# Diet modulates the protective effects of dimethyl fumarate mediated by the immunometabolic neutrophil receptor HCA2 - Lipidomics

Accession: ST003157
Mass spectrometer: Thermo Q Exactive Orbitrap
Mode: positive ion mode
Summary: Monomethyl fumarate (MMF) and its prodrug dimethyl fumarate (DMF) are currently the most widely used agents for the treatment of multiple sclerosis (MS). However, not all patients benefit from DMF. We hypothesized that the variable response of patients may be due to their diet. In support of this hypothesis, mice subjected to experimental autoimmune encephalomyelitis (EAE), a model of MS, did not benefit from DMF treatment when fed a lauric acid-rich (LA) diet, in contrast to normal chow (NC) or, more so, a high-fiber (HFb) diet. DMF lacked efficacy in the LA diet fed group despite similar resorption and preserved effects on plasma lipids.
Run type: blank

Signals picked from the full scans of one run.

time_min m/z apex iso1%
21.82 1990.954 1.7e8 129
21.82 1338.269 1.2e8 97
21.82 1332.310 1.0e8 -
21.82 680.629 6.0e7 47
21.82 1026.990 5.5e7 78
21.82 1316.289 3.3e7 102
21.82 1989.948 2.9e7 -
21.82 674.668 1.3e7 -
21.82 2653.550 8.6e6 181
21.82 1315.283 4.9e6 -
21.82 2648.591 4.0e6 196
21.82 1334.487 3.6e6 59
21.82 333.324 2.3e6 47
21.82 1988.945 2.3e6 -
21.82 333.575 2.2e6 -
21.82 737.692 1.8e6 67
21.82 257.224 1.6e6 -
21.82 1406.257 1.5e6 95
21.82 273.255 1.2e6 -
21.82 2647.578 1.1e6 -
21.82 1355.243 9.6e5 -
21.82 294.947 8.9e5 -
21.82 295.058 6.7e5 -
21.82 497.982 6.6e5 -
21.82 549.540 4.9e5 -
21.82 299.271 4.7e5 -
21.82 334.563 3.8e5 -
21.86 1995.907 7.8e7 142
21.86 1331.304 6.4e6 -
21.86 1333.148 4.5e6 94
21.86 679.623 3.9e6 -
21.86 1025.985 3.3e6 -
21.86 658.646 2.6e6 50
21.86 1334.185 2.3e6 -
21.86 287.271 2.0e6 -
21.86 894.844 1.7e6 68
21.86 259.240 1.5e6 -
21.86 675.615 1.3e6 -
21.86 313.286 9.5e5 -
21.86 369.380 9.0e5 -
